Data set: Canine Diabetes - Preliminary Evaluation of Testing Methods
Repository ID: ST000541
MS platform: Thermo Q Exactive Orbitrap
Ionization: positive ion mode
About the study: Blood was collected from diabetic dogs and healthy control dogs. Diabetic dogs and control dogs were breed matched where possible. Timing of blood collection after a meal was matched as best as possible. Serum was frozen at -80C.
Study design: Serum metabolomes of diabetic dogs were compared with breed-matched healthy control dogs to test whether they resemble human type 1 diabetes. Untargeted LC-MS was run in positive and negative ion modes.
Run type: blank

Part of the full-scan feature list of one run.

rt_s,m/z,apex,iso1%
5,140.951,2.7e5,-
5,197.992,1.4e5,-
5,214.003,1.3e5,-
5,128.951,8.9e4,-
5,88.050,7.4e4,-
5,82.537,3.5e5,-
5,90.977,1.8e5,-
5,134.045,1.0e5,-
5,227.982,9.5e4,-
5,158.489,9.3e4,-
5,105.016,8.5e4,-
5,75.055,8.2e4,-
5,184.485,7.6e4,-
5,124.040,3.6e5,-
5,156.966,1.7e5,-
5,226.974,1.0e5,-
5,172.977,3.9e5,-
5,86.024,1.6e5,-
5,218.984,1.4e5,-
6,97.040,2.4e5,-
6,193.973,8.7e4,-
6,80.049,2.4e5,-
6,154.123,1.3e5,-
6,128.089,8.3e4,-
6,186.018,8.5e4,-
7,156.102,2.4e5,-
7,170.117,1.5e5,-
7,118.041,1.3e5,-
7,96.056,8.6e4,-
7,121.065,3.6e5,-
7,114.073,3.6e5,-
7,125.050,7.7e4,-
7,184.133,1.1e5,-
7,211.002,9.6e4,-
7,138.554,8.7e4,-
7,198.148,7.0e4,-
7,72.081,1.3e5,-
7,86.096,1.3e5,-
7,127.046,1.0e5,-
7,170.162,6.8e4,-
